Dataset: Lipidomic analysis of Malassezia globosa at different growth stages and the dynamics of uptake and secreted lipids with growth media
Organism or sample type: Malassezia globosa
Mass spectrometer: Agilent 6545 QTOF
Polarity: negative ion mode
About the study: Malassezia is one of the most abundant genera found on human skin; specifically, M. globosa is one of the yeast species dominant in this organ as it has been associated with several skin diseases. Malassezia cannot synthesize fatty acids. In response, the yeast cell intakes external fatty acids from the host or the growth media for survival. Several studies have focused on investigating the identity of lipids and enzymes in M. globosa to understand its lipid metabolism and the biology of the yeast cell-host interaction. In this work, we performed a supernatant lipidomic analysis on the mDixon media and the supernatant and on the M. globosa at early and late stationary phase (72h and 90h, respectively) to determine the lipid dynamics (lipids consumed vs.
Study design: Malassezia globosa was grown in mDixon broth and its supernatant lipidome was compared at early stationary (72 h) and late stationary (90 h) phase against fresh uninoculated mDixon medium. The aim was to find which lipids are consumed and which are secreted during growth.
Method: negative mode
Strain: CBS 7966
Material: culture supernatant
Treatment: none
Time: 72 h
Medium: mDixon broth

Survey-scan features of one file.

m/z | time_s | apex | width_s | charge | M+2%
112.007 | 1637 | 1.1e3 | 6 | - | -
147.009 | 1637 | 2.0e3 | 7 | - | -
983.992 | 1637 | 9.3e2 | 3 | - | -
473.310 | 1637 | 1.3e3 | 3 | - | -
232.012 | 1638 | 1.3e3 | 7 | - | -
128.999 | 1639 | 1.2e3 | 7 | - | -
231.016 | 1639 | 9.8e2 | 2 | - | -
192.015 | 1640 | 1.6e3 | 23 | - | -
201.022 | 1640 | 1.5e3 | 15 | - | -
160.008 | 1640 | 2.3e3 | 9 | - | -
233.009 | 1640 | 2.1e3 | 23 | - | -
146.012 | 1641 | 1.1e3 | 18 | - | -
207.010 | 1641 | 2.4e3 | 5 | - | -
148.008 | 1641 | 2.4e3 | 14 | - | -
186.007 | 1642 | 1.7e3 | 15 | - | -
219.028 | 1642 | 1.4e3 | 4 | - | -
174.007 | 1642 | 2.2e3 | 26 | - | -
218.032 | 1642 | 1.4e3 | 2 | - | -
150.004 | 1642 | 1.0e3 | 5 | - | -
114.936 | 1643 | 2.0e3 | 33 | - | -
206.014 | 1643 | 2.1e3 | 18 | - | -
223.028 | 1643 | 1.4e3 | 2 | - | -
102.005 | 1644 | 1.1e3 | 6 | - | -
235.024 | 1644 | 1.1e3 | 13 | - | -
247.025 | 1645 | 1.1e3 | 9 | - | -
251.017 | 1645 | 9.9e2 | 2 | - | -
248.024 | 1646 | 1.5e3 | 11 | - | -
223.029 | 1646 | 9.6e2 | 4 | - | -
109.041 | 1647 | 1.5e3 | 4 | - | -
234.027 | 1647 | 1.1e3 | 3 | - | -
107.013 | 1647 | 1.2e3 | 8 | - | -
187.004 | 1647 | 1.8e3 | 6 | - | -
129.021 | 1647 | 1.6e3 | 24 | - | -
151.001 | 1647 | 1.5e3 | 3 | - | -
246.028 | 1647 | 1.2e3 | 7 | - | -
116.930 | 1648 | 1.3e3 | 10 | - | -
177.017 | 1648 | 2.4e3 | 30 | - | -
220.027 | 1648 | 2.3e3 | 10 | - | -
249.020 | 1649 | 1.7e3 | 19 | - | -
174.025 | 1649 | 1.5e3 | 3 | - | -
157.015 | 1650 | 2.2e3 | 23 | - | -
235.023 | 1652 | 9.4e2 | 4 | - | -
197.023 | 1652 | 9.8e2 | 8 | - | -
194.011 | 1652 | 9.8e2 | 16 | - | -
104.021 | 1653 | 1.2e3 | 4 | - | -
127.897 | 1653 | 1.3e3 | 2 | - | -
250.020 | 1653 | 9.7e2 | 12 | - | -
193.011 | 1653 | 2.0e3 | 6 | - | -
175.023 | 1654 | 1.7e3 | 16 | - | -
284.269 | 1656 | 1.2e3 | 7 | - | -
221.025 | 1657 | 2.3e3 | 25 | - | -
182.988 | 1657 | 1.5e3 | 5 | - | -
255.234 | 1658 | 1.1e3 | 3 | - | -
195.008 | 1659 | 1.0e3 | 5 | - | -
180.014 | 1659 | 1.4e3 | 4 | - | -
199.018 | 1660 | 9.5e2 | 5 | - | -
222.023 | 1662 | 1.9e3 | 10 | - | -
264.034 | 1663 | 9.4e2 | 2 | - | -
248.023 | 1664 | 1.2e3 | 5 | - | -
154.015 | 1664 | 1.2e3 | 2 | - | -
134.894 | 1664 | 1.0e3 | 5 | - | -
151.000 | 1664 | 1.0e3 | 5 | - | -
155.011 | 1664 | 1.5e3 | 3 | - | -
180.923 | 1664 | 9.9e2 | 5 | - | -
224.021 | 1664 | 9.6e2 | 8 | - | -
181.010 | 1665 | 1.1e3 | 7 | - | -
109.008 | 1666 | 1.2e3 | 6 | - | -
219.030 | 1667 | 1.5e3 | 7 | - | -
187.839 | 1667 | 1.2e3 | 3 | - | -
223.021 | 1667 | 1.7e3 | 25 | - | -
196.026 | 1668 | 9.4e2 | 6 | - | -
203.018 | 1668 | 1.6e3 | 5 | - | -
116.026 | 1670 | 1.0e3 | 4 | - | -
223.026 | 1670 | 1.3e3 | 3 | - | -
151.021 | 1670 | 9.3e2 | 3 | - | -
214.833 | 1671 | 9.9e2 | 5 | - | -
189.837 | 1672 | 1.1e3 | 12 | - | -
223.019 | 1672 | 1.0e3 | 4 | - | -
166.908 | 1672 | 9.3e2 | 4 | - | -
179.013 | 1673 | 2.3e3 | 25 | - | -
116.934 | 1673 | 9.7e2 | 3 | - | -
108.012 | 1674 | 1.0e3 | 2 | - | -
178.016 | 1674 | 2.4e3 | 23 | - | -
134.893 | 1674 | 1.1e3 | 4 | - | -
224.020 | 1675 | 1.0e3 | 1 | - | -
134.877 | 1676 | 1.1e3 | 12 | - | -
214.833 | 1679 | 1.0e3 | 4 | - | -
225.796 | 1679 | 1.8e3 | 23 | - | -
221.800 | 1679 | 2.3e3 | 23 | - | -
223.021 | 1681 | 1.6e3 | 13 | - | -
193.012 | 1682 | 9.7e2 | 2 | - | -
182.922 | 1682 | 1.1e3 | 2 | - | -
234.761 | 1685 | 9.8e2 | 3 | - | -
111.005 | 1685 | 1.1e3 | 4 | - | -
134.876 | 1686 | 1.3e3 | 5 | - | -
255.234 | 1687 | 1.1e3 | 6 | - | -
230.766 | 1689 | 1.3e3 | 2 | - | -
116.026 | 1690 | 1.4e3 | 3 | - | -
129.021 | 1690 | 1.0e3 | 1 | - | -
158.011 | 1691 | 1.9e3 | 2 | - | -
